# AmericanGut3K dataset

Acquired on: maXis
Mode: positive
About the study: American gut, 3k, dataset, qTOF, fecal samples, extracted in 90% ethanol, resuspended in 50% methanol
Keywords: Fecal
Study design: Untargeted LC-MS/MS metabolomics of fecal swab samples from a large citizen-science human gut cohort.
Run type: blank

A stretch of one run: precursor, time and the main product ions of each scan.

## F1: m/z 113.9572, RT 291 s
90.9461/100
91.9994/7
100.9382/3
108.9573/40
111.0139/4

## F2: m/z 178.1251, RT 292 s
91.0539/5
118.9180/5
119.0513/14
146.0351/4
155.9728/12
172.9554/8
178.1236/100

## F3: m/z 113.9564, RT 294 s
90.9466/100
91.0015/23
91.9517/7
91.9971/10
100.0026/12
100.9419/22
108.9544/49
109.0094/9

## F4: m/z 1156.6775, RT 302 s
232.0888/19
338.1957/24
425.2400/18
443.2437/16
538.3169/18
669.4291/30
670.4295/25
946.5340/29
1139.6807/19
1156.6783/100

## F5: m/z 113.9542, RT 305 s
90.9485/100
99.0051/11
100.9421/11
108.9597/19
111.0177/14

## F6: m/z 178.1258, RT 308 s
89.9377/36
91.0544/100
94.0148/82
101.0058/50
120.0502/50
142.9672/34
144.9795/34
172.9553/46

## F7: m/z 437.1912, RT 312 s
131.0754/11
155.0514/8
177.0913/10
246.9167/8
271.9584/10
362.8640/8
377.0672/8
408.0429/9
435.1795/9
437.1969/100

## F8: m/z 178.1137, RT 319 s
119.0485/100
122.0191/37
154.9411/46

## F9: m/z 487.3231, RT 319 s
194.9440/10
313.8629/9
323.7723/8
350.6625/8
387.2335/7
402.1584/8
409.8680/8
436.0313/8
485.7467/10
487.3230/100

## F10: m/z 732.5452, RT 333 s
175.1333/32
195.0607/18
233.1750/17
438.2036/17
475.1209/19
546.9662/27
598.0602/23
611.0190/16
715.5024/18
732.5358/100

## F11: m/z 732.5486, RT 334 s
117.0899/65
224.1377/20
314.7861/19
350.2702/27
371.0301/18
408.3105/23
563.0034/19
570.3640/24
626.9512/29
732.5525/100

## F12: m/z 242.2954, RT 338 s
85.1026/100
93.0695/40
107.0835/83
108.8821/25
157.9752/31
173.9400/55

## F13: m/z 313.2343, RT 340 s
141.1310/7
218.8698/6
224.0796/7
245.0243/7
249.2106/7
266.9059/11
267.2395/11
275.1223/6
311.2151/11
313.2303/100

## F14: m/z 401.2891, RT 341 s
115.9582/17
338.9916/7
346.9894/8
355.9980/9
356.9934/20
366.9970/28
369.0126/7
376.9934/9
378.0010/9
401.2862/100

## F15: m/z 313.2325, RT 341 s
115.0753/6
154.0872/10
169.0337/9
218.8595/4
232.8744/4
265.2195/4
277.2182/5
278.2111/5
313.2346/100

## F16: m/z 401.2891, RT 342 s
115.9571/26
133.9704/9
247.9317/11
310.9472/10
357.0069/13
367.0077/23
376.0109/9
376.9977/25
387.0035/18
401.2901/100

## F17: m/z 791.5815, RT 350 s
117.0943/69
175.1308/50
203.1108/48
304.0286/54
349.2676/77
511.0145/52
729.9529/56
766.4140/85
777.4568/58
791.5858/100

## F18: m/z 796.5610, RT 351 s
115.9986/8
233.1779/10
606.6729/10
697.0860/9
719.0560/8
727.3494/12
747.9670/9
779.0562/14
786.7231/8
796.5585/100

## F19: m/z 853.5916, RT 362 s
140.0669/8
239.0284/10
349.2282/9
415.1431/11
505.0381/13
574.0217/10
624.9556/11
789.2742/9
820.4143/8
853.5906/100

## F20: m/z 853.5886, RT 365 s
87.0431/3
210.9912/3
231.9752/2
318.2625/5
381.2652/3
481.1210/3
611.9694/4
849.6295/4
852.0253/4
853.5916/100

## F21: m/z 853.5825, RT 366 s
120.0802/5
371.0337/3
441.0792/5
470.9564/5
481.7455/4
579.3032/4
666.5588/4
828.4872/3
849.6180/5
853.5839/100

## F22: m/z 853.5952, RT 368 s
188.1039/8
266.0611/6
278.0134/6
311.1413/10
425.0272/6
465.3409/6
826.9763/7
850.6230/6
851.5627/7
853.5900/100

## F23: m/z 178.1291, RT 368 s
119.0567/100
130.9998/53
146.9597/87
163.1329/55

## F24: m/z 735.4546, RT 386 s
184.0670/14
563.4984/11
564.5058/10
689.4358/31
690.4586/12
719.6183/9
729.0443/9
731.4932/20
732.5173/11
735.4559/100

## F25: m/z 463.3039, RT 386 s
115.9586/9
195.9914/7
205.0315/8
209.0779/6
225.0474/6
265.1774/7
345.2381/19
425.1877/7
441.0925/5
463.3060/100

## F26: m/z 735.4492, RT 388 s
208.0586/8
221.1349/7
365.0516/7
478.9863/7
496.8237/7
526.3312/7
592.2088/7
701.3883/9
731.5002/6
735.4484/100

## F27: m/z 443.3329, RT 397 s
136.9324/8
159.0812/9
197.0267/12
315.1619/8
325.1797/7
350.7554/12
418.1148/8
435.3222/14
441.3226/14
443.3340/100

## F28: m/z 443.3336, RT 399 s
131.9717/8
139.0777/8
142.9506/7
175.0376/10
193.1454/8
238.0530/8
249.8604/8
404.2409/16
429.0807/8
443.3347/100

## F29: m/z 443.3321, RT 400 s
80.9461/9
104.1041/8
136.1167/6
213.1053/6
265.0573/8
274.8311/7
369.0007/6
397.7902/8
420.8127/7
443.3299/100

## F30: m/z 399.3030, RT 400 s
121.0608/7
131.9754/9
228.9102/6
325.9630/6
356.9827/7
366.9986/20
368.2455/7
377.0063/9
379.3059/8
399.3085/100

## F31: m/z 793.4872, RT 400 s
90.0433/8
345.0368/7
482.9879/7
717.4902/8
747.4908/18
748.4947/7
789.5396/7
790.6048/7
791.6341/7
793.4883/100

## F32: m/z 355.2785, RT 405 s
79.0211/35
99.0634/51
101.0389/38
107.8475/30
123.1149/24
294.8707/28
313.2874/57
331.2463/31
331.3008/100
350.3126/23

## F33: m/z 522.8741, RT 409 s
89.0630/76
117.0905/100
149.1318/68
177.1092/73
233.1790/63
244.1658/98
322.8023/78
341.2396/83
414.8017/63
521.3448/78

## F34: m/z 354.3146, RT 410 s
75.0206/14
77.0086/15
107.0540/15
118.0739/12
227.0370/11
288.2070/18
313.2794/23
331.2990/100
349.3141/26
351.8956/11

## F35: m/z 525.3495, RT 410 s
83.0354/8
117.0913/6
244.1665/8
300.2534/8
385.8149/8
478.9529/7
486.3814/7
509.4030/18
512.7260/7
525.3509/100

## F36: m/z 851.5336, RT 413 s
157.1252/7
219.1693/7
259.1048/7
286.2480/7
339.0329/8
395.0002/6
699.3575/7
754.7434/7
806.5298/12
851.5320/100

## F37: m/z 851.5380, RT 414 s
140.0683/5
183.0607/4
203.1181/8
458.3023/5
805.5226/8
808.9807/6
847.1171/5
847.5245/4
848.5963/7
851.5333/100

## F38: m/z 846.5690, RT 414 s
87.0449/43
290.7734/44
311.2559/22
369.2168/27
477.6931/23
489.8175/24
705.4506/23
805.4751/25
805.5324/33
846.5806/100

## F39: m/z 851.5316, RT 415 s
145.0802/5
344.1889/5
518.3004/4
794.1198/4
805.5333/10
806.5268/9
847.5742/7
847.6306/8
848.5873/7
851.5327/100

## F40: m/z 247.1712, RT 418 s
124.0874/100
247.1672/19

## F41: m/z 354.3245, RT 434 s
77.0051/10
89.0751/12
131.0905/19
294.1268/12
313.2942/15
313.8182/11
314.3062/12
331.3029/100
332.3101/36
350.3232/18

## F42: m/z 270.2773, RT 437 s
83.0835/10
88.0756/9
113.1321/8
125.1364/6
135.1155/8
151.1127/4
196.1510/9
211.1187/7
252.1958/6
270.2806/100

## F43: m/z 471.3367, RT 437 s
87.0421/64
181.9831/85
191.1073/73
226.0120/67
289.1898/100
302.8311/85
303.8273/85
321.3372/70
448.3634/82

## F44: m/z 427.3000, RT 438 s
95.0147/5
133.9686/7
163.1144/4
165.0888/8
259.1318/5
336.3261/7
402.7476/8
403.7594/5
425.1526/6
427.3011/100

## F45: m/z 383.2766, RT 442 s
168.1339/8
240.7560/5
253.1829/6
303.2805/6
331.2870/6
381.0589/9
381.2124/9
381.3414/11
383.2772/100

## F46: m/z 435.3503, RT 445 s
98.9843/100
99.0446/8
156.9990/5
357.2350/7
363.2795/9
415.0223/9
433.3481/7

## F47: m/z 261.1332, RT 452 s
161.1247/9
175.0605/38
177.0679/17
189.0746/10
236.8700/13
238.9664/18
261.1323/100

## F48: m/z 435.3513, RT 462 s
98.9837/100
116.9934/26
328.0706/4
393.7926/4
419.2359/6

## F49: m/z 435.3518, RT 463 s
98.9833/100
156.9998/7
169.1896/6
195.1282/6
197.0068/6
214.0057/6
267.1672/12
268.1718/10
352.1912/6
433.3378/10

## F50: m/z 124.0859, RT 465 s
84.0448/4
124.0870/100

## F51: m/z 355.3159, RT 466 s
117.0720/30
118.0735/17
131.0883/33
147.0883/17
310.3092/17
313.2941/32
331.3004/100
332.3004/20
349.3148/20
353.2858/29

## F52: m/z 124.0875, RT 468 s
96.0844/5
124.0867/100

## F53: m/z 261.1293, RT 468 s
175.0638/100
176.0651/25
188.0674/99
210.8962/48
220.8627/34
229.1395/32
231.8979/32
233.0640/22

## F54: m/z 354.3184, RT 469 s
117.0742/8
135.0779/10
204.0985/9
258.2345/8
296.2794/9
313.2907/25
331.3046/100
332.3060/27
350.3129/14
354.3167/31

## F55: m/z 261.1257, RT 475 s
125.0443/35
146.9813/29
147.0683/40
175.0432/58
188.0698/100
197.8671/49
215.1239/37

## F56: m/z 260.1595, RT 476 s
114.0011/6
175.0633/6
188.0679/3
208.8741/3
219.8727/4
244.1332/5
260.1631/100

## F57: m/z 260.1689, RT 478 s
150.1017/100
175.0609/51
180.0359/73
206.8675/61
241.8636/76
246.0139/56

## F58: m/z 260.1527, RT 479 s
128.0466/87
175.0619/84
177.0745/65
231.9074/100
241.1604/84

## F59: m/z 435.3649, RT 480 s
98.9833/100
99.1120/4
100.9890/3
116.9956/17
151.0263/3
177.1382/5
194.9863/4
246.8438/4
267.1757/12
435.3696/3

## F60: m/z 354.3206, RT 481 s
75.0272/14
79.0213/11
147.0853/16
271.2412/7
313.3032/22
314.3006/7
331.3038/100
332.3086/25
349.3151/7
354.3195/34

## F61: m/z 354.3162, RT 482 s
75.0237/13
97.1047/10
118.0744/14
131.0891/16
313.2936/18
331.3028/100
332.3113/16
333.3072/12
337.2861/13
354.3137/55

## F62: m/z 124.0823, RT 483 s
83.0633/100

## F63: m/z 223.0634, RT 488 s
132.9568/25
133.0753/11
137.1320/11
177.9567/13
178.1196/12
180.9798/12
197.0105/11
200.9658/17
207.0266/20
223.0662/100

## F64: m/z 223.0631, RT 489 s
140.9490/37
156.9894/58
177.9525/49
178.1255/41
190.9992/63
200.9697/100
207.0316/62
208.0297/95
209.0079/37
209.0329/36

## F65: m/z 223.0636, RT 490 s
136.0470/43
136.9736/28
155.9746/86
172.1062/28
200.9713/100
205.1943/32
207.0092/31
207.0297/65
209.0085/39
223.0673/68

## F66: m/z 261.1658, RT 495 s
104.0487/20
133.0875/12
147.0656/16
172.0725/11
175.0643/100
176.0635/12
180.1897/14
188.0622/30
261.1672/48

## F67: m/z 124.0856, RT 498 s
81.0668/3
83.0579/3
124.0858/100

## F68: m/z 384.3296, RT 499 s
129.1040/7
132.0466/5
145.0992/5
183.0660/5
303.3010/5
338.3451/17
339.8890/5
341.1862/5
344.3326/5
384.3306/100

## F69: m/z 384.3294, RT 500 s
97.0630/4
131.0854/4
178.1327/4
234.2415/7
287.2353/4
338.3088/4
338.3420/11
339.3398/8
345.3393/4
384.3279/100

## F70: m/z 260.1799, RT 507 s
133.0714/49
175.0652/100
188.0699/59
190.0794/24
192.9614/23
202.0931/21
232.1255/49

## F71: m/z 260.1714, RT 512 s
123.1034/22
130.0625/24
146.0622/25
175.0613/100
176.0662/29
188.0703/11
231.0302/18

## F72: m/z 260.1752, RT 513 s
130.0907/27
142.0621/29
148.0654/22
175.0629/100
176.0624/25
188.0661/22
243.8509/29

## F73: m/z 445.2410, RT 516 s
240.8870/10
277.0784/10
289.1197/10
359.0268/23
360.0186/17
360.0462/10
399.2349/14
429.0991/16
443.3271/27
445.2405/100

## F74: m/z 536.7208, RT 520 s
87.0428/16
117.0888/20
157.0932/15
175.1278/25
233.1729/20
282.2793/100
283.2863/27
291.2116/14
299.3117/22
310.3130/15

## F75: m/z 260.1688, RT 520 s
147.0535/31
175.0651/100
176.0617/26
188.0779/44
231.0335/44

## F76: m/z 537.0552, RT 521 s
87.0419/14
117.0871/27
151.1469/12
175.1335/18
186.1261/12
281.2955/16
282.2783/100
283.2803/19
298.2741/13
299.3083/30

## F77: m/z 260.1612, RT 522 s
90.9701/6
123.0997/8
147.0679/8
175.0620/28
188.0675/3
225.0444/3
258.2784/5
260.1647/100

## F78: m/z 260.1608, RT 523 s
136.0809/6
146.0579/4
147.0728/11
175.0638/26
176.0701/6
204.1013/3
235.8694/5
258.1570/6
260.1638/100

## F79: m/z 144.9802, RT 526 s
121.9658/100
123.9621/4
131.9589/10
144.9802/14

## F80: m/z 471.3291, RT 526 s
84.0436/9
109.0990/7
145.1027/8
171.1358/11
251.0449/10
392.1143/9
424.7327/12
469.3470/18
469.4656/7
471.3323/100

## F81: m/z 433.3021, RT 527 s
98.9839/100
116.9959/14
195.9922/2
197.0139/4
212.9988/2
431.3482/9
433.2992/14

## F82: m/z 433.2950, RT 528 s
98.9836/100
116.9946/4
179.0009/5
190.8999/4
198.9905/3
213.0034/5
214.9869/3
228.9968/7
431.3550/6
433.3010/29

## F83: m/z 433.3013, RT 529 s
98.9838/100
116.9955/13
119.0845/6
197.0120/6
213.0046/10
214.9863/4
229.0009/5
267.1733/6
431.3506/13
433.3004/35

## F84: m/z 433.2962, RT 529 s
98.9841/100
116.9935/10
194.9960/9
197.0086/19
198.9934/9
213.0056/16
214.9875/13
228.9995/26
247.0136/9
433.2991/70

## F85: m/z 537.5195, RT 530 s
87.0439/12
145.1090/9
233.1754/21
280.2621/9
281.2979/20
282.2794/100
283.2790/19
298.2700/10
299.3023/24
310.3224/21

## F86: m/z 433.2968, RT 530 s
98.9836/100
116.9950/9
194.9953/7
197.0088/5
198.9888/5
210.9918/5
213.0074/4
281.0996/5
431.3516/8
433.3021/41

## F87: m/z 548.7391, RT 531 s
87.0421/12
115.0768/10
117.0919/100
140.1099/12
175.1355/25
190.8989/11
233.1730/29
499.0035/10
545.3502/11
545.3732/14

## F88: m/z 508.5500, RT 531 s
152.1523/7
221.1382/6
227.1916/6
256.2673/7
257.2695/10
284.2871/7
327.2140/6
491.4301/6
492.9667/5
508.5467/100

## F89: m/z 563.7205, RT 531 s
81.0303/21
84.0423/26
175.1316/14
281.3016/22
282.2811/100
283.2784/19
299.3040/27
310.3104/58
457.2724/15
561.3211/65

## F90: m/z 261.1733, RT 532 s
109.0630/22
113.0964/22
119.0918/27
162.0555/17
175.0630/100
188.0760/26
197.0846/22
261.1696/86

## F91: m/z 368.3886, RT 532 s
131.0840/9
151.0140/9
183.1841/12
200.2065/9
335.1824/9
349.3210/27
350.3212/9
355.0702/11
366.3770/15
368.3908/100

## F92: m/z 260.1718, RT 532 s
99.0798/10
130.0658/7
133.0568/15
175.0622/100
190.0725/9
230.2390/16
258.2697/7

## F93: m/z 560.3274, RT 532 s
81.0310/62
84.0429/100
99.0708/25
117.0892/52
175.1318/41
185.1568/24
208.9141/27
233.1747/33
282.2749/57
558.2736/26

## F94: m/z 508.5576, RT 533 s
81.0289/91
99.1151/62
137.1320/49
157.1133/47
282.2791/81
283.0436/66
283.2528/53
284.3055/100
488.2489/64
506.4361/62

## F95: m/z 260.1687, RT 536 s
127.0515/12
146.0506/9
174.0527/10
175.0631/100
176.0717/10
184.8900/9
188.0720/19
197.9759/10
202.0829/10
241.1834/10

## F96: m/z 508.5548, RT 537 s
137.0964/7
240.2070/6
256.2636/11
282.2689/6
299.3187/7
381.3371/7
429.3316/5
505.3914/6
506.1367/6
508.5473/100

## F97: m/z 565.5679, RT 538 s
175.1310/10
282.2800/75
283.2819/12
299.3035/13
309.3255/21
310.3129/60
311.3080/8
327.3344/18
563.3817/9
565.5702/100

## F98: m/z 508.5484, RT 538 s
83.0462/6
89.0599/6
99.0813/5
147.1036/6
206.8765/7
256.2649/15
308.8800/5
488.4748/6
505.3436/7
508.5462/100

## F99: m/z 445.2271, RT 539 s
121.0633/25
148.9251/22
190.1213/24
363.3000/18
396.2922/18
399.2293/54
429.0793/22
429.1112/18
443.2953/37
443.3313/100

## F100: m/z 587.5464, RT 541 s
139.1471/6
306.1972/5
411.9838/6
413.9767/8
558.0196/8
568.3683/8
584.4312/5
585.3727/9
586.0392/24
587.5502/100

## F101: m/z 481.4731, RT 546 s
88.0470/9
225.2350/38
226.2162/50
243.2467/11
282.2793/45
283.2866/10
479.2535/12
479.3221/31
479.5278/19
481.4800/100

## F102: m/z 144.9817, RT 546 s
104.0436/3
121.9656/100
131.9596/19
144.9819/25

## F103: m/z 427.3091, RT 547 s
103.0751/8
128.0721/8
147.0619/8
147.1369/9
157.0882/7
167.0706/11
191.1078/14
249.2280/8
425.2563/8
427.3045/100

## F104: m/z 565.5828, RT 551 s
281.2954/18
282.2796/96
283.2824/25
299.3047/22
300.3073/5
309.3256/16
310.3100/100
311.3137/18
327.3384/23
328.3366/5

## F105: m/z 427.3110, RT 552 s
77.0378/72
84.0445/94
109.0279/81
159.1169/75
177.1286/72
184.8842/75
192.0860/100
281.2093/72
338.3410/84
425.3722/75

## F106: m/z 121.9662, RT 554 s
105.0712/5
121.9666/100

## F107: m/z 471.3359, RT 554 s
89.0599/45
91.0725/36
148.9354/48
162.9001/38
184.8821/36
267.0997/41
407.2772/39
417.1501/55
468.5482/67
469.3232/100

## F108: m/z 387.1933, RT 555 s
282.0104/3
284.8065/3
339.3513/12
340.3494/4
341.1903/10
345.0037/5
367.3376/5
385.2548/26
385.2903/16
387.1978/100

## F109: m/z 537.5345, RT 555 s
148.9881/8
150.9249/10
185.1980/9
256.2634/14
268.2793/8
281.3028/10
282.2796/100
299.3046/16
535.3187/15
537.5403/64

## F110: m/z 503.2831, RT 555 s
125.9769/8
139.0370/7
169.1566/6
357.1899/13
457.2801/7
458.2783/12
500.5105/9
501.3091/21
501.3501/17
503.2780/100

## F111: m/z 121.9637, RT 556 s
105.0446/4
121.9652/100

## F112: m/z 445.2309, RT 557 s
80.9510/8
197.8941/10
226.1155/9
249.2544/11
312.0461/8
341.1926/11
399.2379/12
443.2533/9
443.3321/61
445.2375/100

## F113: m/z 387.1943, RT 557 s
184.8874/5
225.0474/5
225.1108/5
299.1448/5
339.3349/5
339.3714/9
340.1099/7
341.1933/9
385.2564/28
387.1988/100

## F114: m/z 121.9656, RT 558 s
95.0475/6
105.0742/5
121.9649/100

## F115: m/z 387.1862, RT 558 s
98.1022/19
191.1434/14
221.0768/14
223.0643/17
225.0409/14
239.3016/19
341.1866/48
385.2123/18
385.2598/100
385.4209/17

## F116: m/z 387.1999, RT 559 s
169.0796/6
220.8694/5
223.0601/5
225.0419/5
283.1468/10
333.2734/7
341.1999/30
371.2197/6
385.2606/35
387.2023/100

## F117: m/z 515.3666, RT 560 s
87.0427/47
95.0838/76
121.1018/47
283.2601/50
301.1154/50
351.2118/64
494.4818/49
512.3420/56
512.5021/100
513.4937/64

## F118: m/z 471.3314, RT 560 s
107.9656/6
133.0883/9
155.0223/6
162.9129/5
273.9846/5
279.0823/5
299.2694/6
399.2433/6
468.2923/5
471.3276/100
